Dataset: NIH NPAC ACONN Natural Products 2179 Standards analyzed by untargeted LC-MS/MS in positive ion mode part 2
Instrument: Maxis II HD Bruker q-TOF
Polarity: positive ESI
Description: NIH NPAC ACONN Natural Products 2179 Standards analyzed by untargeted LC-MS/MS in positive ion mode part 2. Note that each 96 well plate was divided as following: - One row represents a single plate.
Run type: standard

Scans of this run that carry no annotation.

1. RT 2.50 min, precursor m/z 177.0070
Very strong (> 50 %): 95.0085
Strong (15–50 %): 86.0034 96.0069 104.0137 116.0057 117.0038
Medium (4–15 %): 76.9974 87.0003 87.9981 97.0046 105.0120 106.9986 107.9987 118.0010 125.0112 126.0088 146.0081 147.0060

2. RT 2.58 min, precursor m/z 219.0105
Very strong (> 50 %): 159.0083
Strong (15–50 %): 140.9956 143.9832
Medium (4–15 %): 91.0622 97.0071 99.0034 108.9926 119.9619 125.9746 141.0285 142.9805 144.9176 145.9760 157.0169 158.9538 201.0027
Weak (≤ 4 %): 98.0097 150.9790

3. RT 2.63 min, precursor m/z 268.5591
Very strong (> 50 %): 107.0495 147.0424
Strong (15–50 %): 119.0497 130.0669 192.0369 210.0479 238.0412 239.0135 260.0255
Medium (4–15 %): 88.9927 91.0510 130.9750 146.9417 148.0408 152.9925 199.0265 211.0277 256.0421

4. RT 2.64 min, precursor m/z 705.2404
Very strong (> 50 %): 285.0378 364.1159
Strong (15–50 %): 79.0194 147.0463 183.0072 201.0190 263.0306 283.0416 292.9979 331.1772 365.1190
Medium (4–15 %): 195.0096 225.0161 286.0382 287.0348 325.0023 343.0161 465.0614

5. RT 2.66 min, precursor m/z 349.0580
Very strong (> 50 %): 98.9752 116.9867 195.0008 215.0228 239.0238
Strong (15–50 %): 91.0534 105.0322 134.9992 137.0598 153.0081 158.9935 160.9874 176.9906 179.0034 197.0139 201.0341 257.0302 299.0457

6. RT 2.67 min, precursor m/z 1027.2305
Very strong (> 50 %): 525.1165
Strong (15–50 %): 526.1202 527.1141
Medium (4–15 %): 105.0336
Weak (≤ 4 %): 201.0328

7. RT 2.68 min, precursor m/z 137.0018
Very strong (> 50 %): 86.9920 95.0090 95.9979 104.0131
Strong (15–50 %): 77.9851 86.0017 87.9992 116.0060 118.9472 125.0100
Medium (4–15 %): 72.9392 74.0039 76.9976 79.9023 88.9988 97.9958 107.9869 119.9192

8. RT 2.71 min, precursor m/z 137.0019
Very strong (> 50 %): 86.9914 95.0092 95.9988 104.0148
Strong (15–50 %): 77.9887 86.0022 116.0058
Medium (4–15 %): 76.9980 78.9912 87.9280 87.9933 97.0001 116.9034 125.0102
Weak (≤ 4 %): 93.1137 105.0125 109.9877 120.9640

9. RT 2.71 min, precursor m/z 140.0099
Very strong (> 50 %): 99.0034 124.9661
Strong (15–50 %): 78.9594 79.0194 80.9895 97.0052 98.9809 99.9902 101.0058 111.0035 115.0052 124.9982 125.9607
Medium (4–15 %): 77.9557 106.9639 117.0169 128.9917

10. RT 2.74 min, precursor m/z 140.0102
Very strong (> 50 %): 78.9961 97.0066 99.0012 117.0112
Strong (15–50 %): 70.9760 80.9910 106.9538 110.0107 110.9954 122.9491 124.9651 125.9689 127.9504 132.0037

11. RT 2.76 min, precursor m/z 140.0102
Very strong (> 50 %): 78.9973 97.0088 99.0051 124.9658
Strong (15–50 %): 81.0360 95.9598 97.9956 104.0115 104.9678 106.9528 109.9360 119.0125 122.9674 122.9873 125.9748

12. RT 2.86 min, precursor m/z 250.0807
Very strong (> 50 %): 76.9976 95.0089 116.0059 125.0124 152.9886
Strong (15–50 %): 79.0202 104.0210 127.0035 135.9907 146.9996 150.0860 151.0240 159.0814 173.9023 181.0408 191.0424 203.0998 215.0650

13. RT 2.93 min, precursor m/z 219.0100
Very strong (> 50 %): 159.0069
Strong (15–50 %): 143.9838 145.9783 219.0092
Medium (4–15 %): 78.9977 97.0043 99.0085 122.9848 125.9736 140.9956 143.9308 158.9560
Weak (≤ 4 %): 143.9543 144.0104 217.0110

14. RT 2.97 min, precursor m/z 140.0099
Very strong (> 50 %): 78.9953 97.0071 99.0023
Strong (15–50 %): 80.9659 101.9994 110.0155 116.9788 117.0155 122.9485 125.9747 131.9992
Medium (4–15 %): 115.0147 124.9991 127.9871

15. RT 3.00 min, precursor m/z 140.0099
Very strong (> 50 %): 97.0085 99.0039
Strong (15–50 %): 78.9916 80.9926 117.0143 123.9909 131.9933
Medium (4–15 %): 95.9957 104.9606 106.9454 124.9662 124.9877 125.9682

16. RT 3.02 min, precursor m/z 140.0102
Very strong (> 50 %): 97.0070 99.0022 124.9665
Strong (15–50 %): 78.9942 80.9914 98.9704 109.0051 110.0108
Medium (4–15 %): 76.9617 90.9875 95.9995 104.9591 109.9971 116.9715 117.0150 119.0133

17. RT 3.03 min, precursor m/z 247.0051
Very strong (> 50 %): 153.8932 159.0067 171.9044 186.9284 187.0019
Strong (15–50 %): 90.9030 125.0015 140.9978 143.0116 143.9836 168.9181 168.9929 189.9158
Medium (4–15 %): 108.9119 125.9740 127.9884 186.8955 204.9481

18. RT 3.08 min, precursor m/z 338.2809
Very strong (> 50 %): 338.2814
Strong (15–50 %): 226.1557
Medium (4–15 %): 116.0720 142.0866 166.1347
Weak (≤ 4 %): 70.0653 74.0606 101.9520 125.1058 142.0679 152.1190 153.1265 154.1340 179.9656 197.1302 197.9761 208.1469 227.1584

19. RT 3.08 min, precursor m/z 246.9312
Very strong (> 50 %): 153.8934 159.0066 168.9178 171.9060 186.9276 187.0045
Strong (15–50 %): 90.9025 99.0046 125.0014 143.0120 143.9838 168.9926 189.9145
Medium (4–15 %): 108.9103 125.9799 140.9978 141.0188 155.8924

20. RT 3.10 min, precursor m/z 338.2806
Very strong (> 50 %): 338.2809
Strong (15–50 %): 226.1559
Medium (4–15 %): 74.0566 101.9497 116.0690 119.9618 123.0941 123.9588 125.1081 142.0837 153.1269 154.1329 166.1348 227.1570 259.9761 321.0857
Weak (≤ 4 %): 157.1026 197.9727

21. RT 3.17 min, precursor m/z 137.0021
Very strong (> 50 %): 86.9928 95.0099 95.9987
Strong (15–50 %): 77.9862 86.0035 104.0138
Medium (4–15 %): 78.0485 88.0004 88.0758 106.9989 116.0071 125.0099
Weak (≤ 4 %): 78.9889 95.0358 96.9968 99.0050 100.9877

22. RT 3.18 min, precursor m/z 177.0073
Very strong (> 50 %): 95.0087
Strong (15–50 %): 86.0029 96.0039 104.0142 116.0061
Medium (4–15 %): 76.9987 86.9976 87.9979 97.0043 105.0120 108.9972 117.0040 118.0006 125.0106 126.0084 146.0080 147.0054
Weak (≤ 4 %): 77.9872

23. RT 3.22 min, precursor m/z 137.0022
Very strong (> 50 %): 86.9922 95.0093 95.9984 104.0141
Strong (15–50 %): 77.9872 86.0050
Medium (4–15 %): 78.0106 87.9282 97.0067 99.0032 107.0021 116.0072 125.0095
Weak (≤ 4 %): 87.9943 101.9988 104.9687

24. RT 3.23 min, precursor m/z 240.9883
Very strong (> 50 %): 84.9587
Strong (15–50 %): 105.0682 134.9814 162.9745 180.9832 198.9956
Medium (4–15 %): 85.9625 101.9585 102.9639 121.9906 138.9948 143.0535 152.9905 156.9964 169.0347 171.0022 189.9937 200.0103

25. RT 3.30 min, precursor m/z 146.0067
Very strong (> 50 %): 86.0026 90.9460 134.9215
Strong (15–50 %): 74.9746 77.9851 86.9915 95.0106 95.9966 98.0017 104.0160 108.9553 116.9091 118.9005 118.9261 122.9132 124.9951 125.9579 135.9173

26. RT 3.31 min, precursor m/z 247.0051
Very strong (> 50 %): 159.0076 168.9915 186.9276 187.0025
Strong (15–50 %): 125.0027 140.9978 143.0121 143.9834 153.8946 168.9178 171.9042
Medium (4–15 %): 79.0216 90.9041 91.0522 109.9770 126.9237 189.9128 204.9397

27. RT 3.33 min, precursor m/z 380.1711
Very strong (> 50 %): 134.9776 152.9908 341.1667 350.1706
Strong (15–50 %): 105.0671 107.0879 116.0044 119.0855 121.1016 133.1013 157.1015 171.0045 171.1177 187.1128 208.1337 217.1425 341.6645 351.1664

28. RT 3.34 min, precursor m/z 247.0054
Very strong (> 50 %): 143.0101 159.0063 186.9279 187.0020
Strong (15–50 %): 140.9956 143.9847 153.8936 168.9168 168.9919 171.9049
Medium (4–15 %): 88.9566 90.9036 125.0005 154.8964 169.0230 186.9664 189.0615 189.9131

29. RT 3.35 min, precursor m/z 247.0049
Very strong (> 50 %): 143.0126 143.9840 159.0062 186.9275 187.0021
Strong (15–50 %): 140.9956 168.9161 168.9918 171.9050
Medium (4–15 %): 90.9000 125.0121 125.9739 127.9736 153.8926 170.0048 171.9874 173.0643 204.9406

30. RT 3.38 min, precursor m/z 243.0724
Very strong (> 50 %): 153.0716 155.0882 157.1019 167.0884 183.1172
Strong (15–50 %): 91.0553 128.0630 129.0696 141.0691 142.0785 143.0836 162.9811 168.0942 169.1014 193.0603 196.0907 211.1144
Medium (4–15 %): 105.0705
